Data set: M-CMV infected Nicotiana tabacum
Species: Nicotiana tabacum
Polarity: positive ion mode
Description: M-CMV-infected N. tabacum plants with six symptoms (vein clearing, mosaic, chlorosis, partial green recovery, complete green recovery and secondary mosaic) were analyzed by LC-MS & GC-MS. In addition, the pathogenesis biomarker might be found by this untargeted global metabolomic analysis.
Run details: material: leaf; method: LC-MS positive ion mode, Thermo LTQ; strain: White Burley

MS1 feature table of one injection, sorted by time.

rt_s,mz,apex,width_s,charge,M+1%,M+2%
122,212.0,1.1e5,2,-,-,-
123,316.3,3.5e5,2,1,17,3
124,96.1,1.6e5,11,-,-,-
126,220.2,5.7e5,2,1,11,-
126,461.1,1.0e5,2,1,20,8
126,242.2,9.9e4,2,1,14,-
127,250.2,1.2e5,2,1,15,-
128,448.4,2.3e5,2,1,20,6
129,252.0,7.8e4,2,1,25,12
130,280.1,6.4e4,17,-,-,-
131,319.2,2.6e5,2,1,19,3
131,173.0,1.6e5,2,1,17,-
132,300.4,1.6e5,2,-,-,-
132,599.5,1.0e5,2,1,36,8
132,301.3,6.3e4,2,-,-,-
132,158.2,9.5e4,2,-,-,-
133,161.0,1.7e5,2,-,-,-
134,210.2,8.1e6,2,1,12,2
134,419.1,1.8e6,2,1,24,5
134,232.2,7.9e4,2,1,17,-
134,890.3,7.9e4,2,-,-,-
135,209.3,8.5e5,2,-,-,-
135,418.3,3.2e5,3,-,-,-
135,579.2,2.2e5,2,1,32,8
135,392.3,8.7e4,2,1,22,-
135,488.1,6.1e4,2,1,48,-
135,95.8,1.3e5,18,-,-,-
135,387.1,1.1e5,2,-,-,-
135,208.4,6.8e4,2,-,-,-
136,205.2,4.5e5,2,1,17,4
137,316.3,6.1e5,2,1,17,3
138,284.1,7.4e4,2,1,16,-
138,295.1,6.4e4,3,-,-,-
138,442.0,6.3e4,2,1,19,-
139,256.2,1.2e5,2,1,13,-
140,130.1,2.0e6,2,1,9,-
140,545.1,4.7e5,2,1,27,6
140,300.4,1.6e5,2,-,-,-
140,599.6,6.5e4,2,1,28,-
140,550.3,6.4e4,3,1,31,6
141,387.1,3.5e5,2,1,20,5
141,392.3,9.4e4,2,1,20,10
141,352.0,5.8e4,3,1,25,-
142,231.2,8.0e4,2,-,-,-
143,318.1,1.2e5,2,1,14,7
144,442.0,6.1e4,2,1,18,-
144,190.1,6.9e4,2,-,-,-
144,295.2,6.3e4,2,-,-,-
149,262.3,1.2e5,2,1,20,7
152,114.0,3.7e5,2,1,9,-
152,227.1,6.4e4,2,-,-,-
152,300.3,9.8e4,2,-,-,-
157,197.1,6.5e5,2,-,-,-
157,198.1,2.2e5,2,-,-,-
157,306.3,8.8e4,2,1,22,10
157,199.0,5.8e4,18,-,-,-
158,404.0,1.7e5,2,-,-,-
158,170.0,7.7e5,2,1,13,-
158,187.1,2.1e5,3,1,16,-
158,359.0,1.7e5,2,-,-,-
158,360.1,1.0e5,2,1,24,6
158,192.1,8.1e4,2,1,16,-
158,487.2,5.7e4,2,1,33,-
159,169.1,3.1e6,2,-,-,-
159,168.2,3.9e5,2,-,-,-
159,191.2,3.0e5,2,-,-,-
159,254.1,1.2e5,2,1,16,-
160,185.1,9.2e6,2,1,10,-
160,368.9,2.2e6,2,1,16,2
160,207.1,8.1e5,2,1,12,-
160,391.0,7.4e5,2,1,23,5
160,606.1,1.2e5,2,1,29,18
160,201.9,6.2e5,2,1,13,-
160,623.1,1.3e5,2,1,36,10
161,368.2,4.0e5,2,-,-,-
161,390.4,2.5e5,2,-,-,-
161,206.1,6.8e4,2,-,-,-
161,201.2,6.0e4,4,-,-,-
161,333.2,5.9e4,2,-,-,-
162,347.3,5.7e4,2,1,37,-
162,195.9,7.8e4,5,-,-,-
164,344.3,9.8e4,2,1,17,-
165,487.2,6.6e4,2,1,37,14
166,200.1,2.3e7,2,1,12,29
166,400.9,3.4e5,2,1,22,26
167,398.9,5.2e5,2,1,32,-
167,222.1,1.5e5,2,1,21,-
167,477.9,1.4e5,2,1,29,-
167,398.3,1.1e5,2,-,-,-
167,583.0,7.4e4,3,1,26,-
167,849.8,5.9e4,2,-,-,-
168,430.4,7.4e4,1,1,37,9
169,411.3,8.0e4,2,1,28,-
170,169.1,1.3e5,4,-,-,-
170,266.1,1.0e5,2,1,16,-
170,370.1,6.2e4,2,1,37,-
170,312.2,7.5e4,2,1,29,-
171,252.1,7.5e4,2,1,20,-
171,257.1,6.8e4,2,-,-,-
172,420.3,1.2e5,2,1,22,-
172,188.1,7.2e4,2,1,15,-
173,288.2,1.9e5,2,1,22,-
173,293.2,7.7e4,2,1,12,-
173,388.3,1.2e5,2,1,20,-
174,204.2,1.4e5,2,-,-,-
174,700.2,1.1e5,2,1,28,-
174,705.5,6.8e4,2,1,33,7
175,312.2,8.2e4,2,1,28,-
177,304.1,8.9e4,26,-,-,-
177,445.3,6.6e4,2,1,25,19
178,377.3,3.7e5,2,1,21,4
178,399.3,6.9e4,2,1,33,-
178,124.1,6.7e4,6,-,-,-
178,214.2,7.3e4,2,-,-,-
179,266.1,7.5e4,2,1,17,-
179,268.1,6.7e4,2,1,22,-
179,246.1,6.1e6,2,1,10,1
179,244.1,6.0e6,2,1,15,-
179,488.7,2.5e5,2,-,-,-
179,490.8,1.1e5,2,1,20,5
179,595.0,7.1e4,2,1,40,-
179,597.1,5.7e4,2,1,49,-
179,374.3,2.2e5,2,1,33,8
179,595.2,8.8e4,4,1,32,-
180,725.1,1.1e5,2,1,36,-
180,369.1,1.8e5,2,1,21,-
181,387.1,9.2e4,2,1,18,-
181,409.4,6.5e4,2,1,31,-
182,196.0,4.1e5,2,-,-,-
182,197.1,3.2e5,2,-,-,-
182,198.1,1.1e5,2,-,-,-
182,218.1,6.4e4,2,-,-,-
182,219.2,5.7e4,2,1,24,-
182,519.2,1.4e5,2,1,21,-
182,432.3,1.3e5,2,1,21,8
182,443.5,6.3e4,2,1,28,-
183,195.4,7.3e4,3,-,-,-
183,406.2,4.9e5,2,1,21,4
183,411.4,2.0e5,2,1,20,-
183,209.1,1.1e5,2,-,-,-
183,405.6,6.2e4,3,-,-,-
184,95.7,1.6e5,5,-,-,-
185,182.1,6.7e4,3,-,-,-
185,256.2,8.8e4,2,1,19,19
185,370.2,6.5e4,2,1,30,-
186,401.0,1.4e5,7,1,21,-
188,96.0,2.7e5,10,-,-,-
188,423.3,1.4e5,2,1,25,5
190,537.2,4.1e5,3,1,26,6
190,559.4,9.2e4,3,1,40,9
190,476.4,6.9e4,2,1,22,9
191,193.1,1.4e5,2,1,18,-
192,272.2,7.6e4,2,1,24,-
193,688.3,2.1e5,2,1,33,9
193,234.1,8.8e6,2,1,11,2
193,217.2,1.4e6,2,1,12,2
193,455.0,4.4e5,2,1,23,5
193,239.1,3.3e5,3,1,11,-
193,704.1,1.3e5,2,1,36,-
193,449.9,8.5e4,2,1,20,-
195,188.1,2.5e5,2,1,15,-
195,210.2,8.2e4,2,1,17,-
196,266.1,3.5e5,2,1,13,-
196,271.2,7.9e4,2,1,24,-
196,172.1,9.6e4,3,-,-,-
197,520.4,6.0e4,2,1,27,9
198,236.1,9.6e5,2,1,10,2
198,241.2,8.3e4,2,1,14,-
198,159.1,6.8e4,2,-,-,-
200,321.1,4.6e5,2,1,20,4
200,343.3,1.6e5,2,1,19,-
200,663.2,1.1e5,2,1,32,-
201,688.3,1.8e5,3,1,46,13
201,302.2,6.1e4,2,-,-,-
201,96.0,2.8e5,7,-,-,-
201,704.2,1.3e5,2,1,49,14
203,268.1,5.7e4,2,1,19,-
203,321.1,3.1e5,2,1,19,-
203,343.2,1.1e5,2,1,26,9
204,411.4,7.0e4,3,1,40,-
205,305.2,6.3e4,2,-,-,-
207,151.1,8.9e5,2,1,18,3
207,150.2,8.1e4,2,-,-,-
207,389.4,6.4e4,2,1,34,-
208,197.1,2.7e5,2,-,-,-
208,192.1,1.2e5,2,1,16,-
208,214.0,9.7e4,2,1,17,-
208,146.1,6.2e4,2,-,-,-
210,102.1,1.2e5,90,-,-,-
210,304.1,1.0e5,18,-,-,-
210,347.3,7.1e4,2,1,22,21
212,389.4,6.1e5,2,-,-,-
212,390.4,3.2e5,2,1,32,7
212,305.2,1.1e5,2,1,24,-
213,218.3,1.4e6,2,1,13,2
213,821.2,6.2e4,2,1,32,-
215,315.2,8.7e4,2,1,25,20
215,411.4,1.0e5,2,1,34,-
215,447.0,6.0e4,2,-,-,-
216,199.0,4.4e6,2,1,16,2
216,182.2,1.4e6,2,1,16,2
216,204.1,1.1e6,2,1,18,-
216,198.0,1.8e7,2,-,-,-
216,181.2,4.7e6,2,-,-,-
216,203.1,3.8e6,2,-,-,-
216,383.0,3.8e5,2,-,-,-
216,384.0,1.7e5,2,1,35,-
216,446.1,7.5e4,3,-,-,-
216,414.9,7.2e4,3,-,-,-
216,219.0,6.2e4,2,-,-,-
216,233.0,6.1e4,2,-,-,-
216,180.2,1.7e6,2,-,-,-
216,135.1,4.0e5,4,-,-,-
216,202.2,3.0e5,2,-,-,-
216,179.2,1.7e5,2,-,-,-
216,136.1,1.3e5,4,-,-,-
216,377.0,1.1e5,1,-,-,-
216,382.1,1.0e5,2,-,-,-
216,420.4,9.6e4,2,1,24,-
216,378.9,6.7e4,3,-,-,-
216,134.2,6.5e4,4,-,-,-
217,262.3,1.1e6,2,1,18,2
217,151.1,1.6e5,6,-,-,-
218,96.1,3.0e5,4,-,-,-
218,174.2,1.8e5,2,1,16,-
218,700.3,1.9e5,2,1,36,10
220,322.2,1.3e5,2,1,19,-
220,306.4,1.3e5,2,1,19,-
221,411.4,8.8e4,2,1,26,-
221,406.1,6.7e4,2,1,24,15
221,823.3,2.1e5,2,1,43,14
223,95.6,1.4e5,7,-,-,-
225,371.0,9.4e5,2,1,19,3
225,393.4,4.0e5,2,1,21,7
225,209.1,1.7e5,2,1,26,-
225,522.5,1.5e5,2,-,-,-
225,523.5,1.4e5,2,1,41,13
225,388.0,5.8e4,2,-,-,-
226,821.3,5.7e4,2,1,40,-
227,839.3,9.4e4,2,1,49,13
229,316.1,1.1e5,2,1,22,8
229,321.3,8.0e4,2,1,22,-
229,151.1,1.9e5,2,-,-,-
230,150.1,6.5e5,2,-,-,-
230,182.0,1.1e5,3,-,-,-
230,534.1,5.7e4,2,1,31,-
230,180.0,2.3e5,3,-,-,-
232,254.1,1.5e5,2,1,15,-
232,393.4,1.2e5,2,1,21,-
233,388.2,7.4e4,3,-,-,-
233,821.2,9.3e4,2,1,54,-
234,96.1,3.4e5,9,-,-,-
234,823.2,6.0e4,2,1,27,-
234,457.1,6.6e5,2,1,24,5
234,479.4,3.2e5,2,1,25,5
234,474.1,2.3e5,2,1,22,-
235,473.2,6.3e4,2,-,-,-
235,373.1,2.7e5,2,1,22,5
235,395.4,1.7e5,3,1,27,-
235,767.0,6.5e4,2,-,-,-
235,171.2,2.6e5,2,-,-,-
235,194.1,1.7e5,2,-,-,-
236,228.0,8.5e4,2,1,15,-
238,206.1,4.3e5,2,1,12,5
238,211.1,1.7e5,2,1,14,-
240,301.2,2.3e5,2,-,-,-
240,324.3,1.6e5,2,-,-,-
240,302.2,1.2e5,2,-,-,-
240,300.2,1.0e5,2,-,-,-
240,325.4,9.8e4,2,1,33,11
240,319.1,9.2e4,2,-,-,-
240,626.3,8.5e4,2,1,61,26
240,625.3,8.3e4,2,-,-,-
241,264.2,7.1e4,2,1,26,-
242,282.1,1.6e5,2,1,15,-
242,287.2,7.6e4,2,1,20,15
243,459.2,1.3e5,2,1,24,11
243,95.5,1.1e5,8,-,-,-
243,481.4,7.8e4,2,1,27,-
244,823.4,1.5e5,2,1,51,13
244,845.6,7.7e4,2,1,30,14
247,821.2,4.9e5,2,1,45,24
247,181.1,2.7e5,4,-,-,-
247,843.4,1.5e5,3,1,42,-
247,838.0,9.7e4,2,-,-,-
247,244.0,8.1e4,2,1,21,-
250,278.3,4.2e6,2,1,27,3
250,591.2,5.7e4,2,1,49,-
250,548.2,5.5e5,2,1,42,14
250,553.4,1.6e5,2,1,47,20
250,547.5,1.4e5,2,-,-,-
250,531.3,1.4e5,2,1,53,14
250,209.2,6.4e4,2,-,-,-
252,348.2,1.7e5,2,1,17,6
252,96.1,4.0e5,8,-,-,-
252,207.2,6.9e4,2,-,-,-
253,342.2,2.7e5,2,1,21,5
253,407.3,1.2e5,2,1,19,8
253,402.2,6.6e4,2,1,27,-
253,200.2,5.8e4,3,-,-,-
253,212.0,1.0e6,2,-,-,-
253,213.0,3.2e5,2,1,14,-
253,195.2,1.8e5,2,-,-,-
253,548.1,1.5e5,2,-,-,-
253,194.1,6.4e4,2,-,-,-
253,217.1,5.8e4,3,-,-,-
253,553.4,5.7e4,2,-,-,-
254,211.3,1.6e5,2,-,-,-
256,549.2,2.3e5,2,1,45,13
256,554.5,7.5e4,2,1,58,14
257,450.3,1.0e6,2,1,22,5
257,246.4,6.4e5,2,1,16,3
257,455.4,6.1e5,2,1,22,6
257,954.5,8.9e4,2,1,75,-
259,290.4,6.4e5,2,1,18,3
260,334.5,1.1e5,2,1,26,-
261,359.3,1.1e5,2,1,27,-
261,488.2,6.8e4,2,-,-,-
261,579.2,7.0e4,3,-,-,-
261,357.3,1.8e5,2,1,20,-
261,352.1,1.2e5,2,1,19,8
261,202.2,9.4e4,2,-,-,-
262,372.1,3.2e5,2,1,16,5
262,93.0,6.9e4,137,-,-,-
262,377.3,6.7e4,2,1,36,-
264,381.4,5.7e4,3,1,32,-
266,96.8,1.3e6,172,-,-,-
267,807.4,1.2e6,2,1,41,13
267,829.5,3.5e5,3,1,53,15
268,95.7,2.1e5,4,-,-,-
268,374.2,9.2e4,2,1,28,-
269,954.5,1.1e5,2,1,77,-
270,363.4,5.7e4,2,1,24,21
271,347.4,7.8e4,2,1,30,10
271,325.3,7.2e4,2,1,22,-
271,96.1,3.3e5,2,-,-,-
273,403.4,1.2e5,2,1,27,10
273,230.3,5.9e4,2,-,-,-
273,95.7,1.6e5,9,-,-,-
274,374.2,2.3e5,2,1,19,6
274,379.3,7.8e4,2,1,21,-
274,420.3,6.6e4,2,1,32,-
274,823.4,7.0e4,2,1,34,20
274,470.3,2.8e6,2,1,23,5
274,475.4,8.1e5,2,1,26,13
274,453.4,1.0e5,2,1,34,-
274,926.4,8.1e4,2,-,-,-
275,394.3,2.5e5,2,1,24,5
275,399.4,1.4e5,2,1,21,-
276,288.2,1.5e5,2,1,19,13
276,293.2,1.2e5,2,1,23,-
277,805.4,1.4e5,2,1,48,11
277,226.1,6.2e6,2,-,-,-
277,227.0,2.0e6,2,1,15,2
277,209.2,8.2e5,2,-,-,-
277,208.2,5.6e5,2,-,-,-
277,231.1,3.1e5,2,-,-,-
277,210.2,2.5e5,2,1,14,-
277,232.1,1.1e5,2,-,-,-
277,207.2,7.6e4,2,-,-,-
278,434.0,9.7e4,2,-,-,-
278,490.2,9.6e5,2,1,27,6
278,96.1,3.3e5,15,-,-,-
278,495.4,1.9e5,2,1,24,8
278,473.3,7.2e4,2,1,31,-
278,390.2,6.4e4,3,-,-,-
279,389.3,5.7e4,2,-,-,-
280,502.2,9.9e4,2,-,-,-
280,507.5,6.3e4,2,1,44,-
280,314.3,1.4e5,2,-,-,-
280,331.1,1.2e5,2,-,-,-
280,315.3,7.9e4,2,-,-,-
280,332.1,7.5e4,2,1,28,14
281,426.3,8.1e4,2,1,31,11
282,466.1,8.6e4,2,1,20,14
283,479.3,2.0e5,2,1,24,6
283,474.2,6.5e4,2,1,31,-
284,234.2,6.3e4,2,-,-,-
285,507.4,1.2e5,2,1,29,10
285,502.3,1.2e5,3,1,23,-
285,288.4,7.1e4,5,-,-,-
286,805.4,3.9e5,2,1,44,10
286,827.6,1.2e5,2,1,46,13
286,216.0,1.1e5,2,-,-,-
287,274.3,9.8e5,2,1,21,2
287,479.4,1.1e5,3,1,32,-
287,318.4,8.0e5,2,1,19,3
288,362.5,1.9e5,2,1,23,6
289,346.2,4.6e5,3,-,-,-
290,351.3,2.0e5,3,1,23,-
290,158.2,1.6e5,2,-,-,-
290,230.3,1.4e5,2,1,20,-
290,315.3,1.3e5,2,1,22,-
290,310.2,1.9e5,2,1,24,-
291,347.2,8.0e4,3,-,-,-
291,244.2,6.9e5,2,1,20,4
291,266.3,1.9e5,2,1,24,30
291,288.4,2.8e5,2,1,19,12
291,186.3,1.9e5,2,1,18,-
293,228.2,8.7e5,2,1,14,-
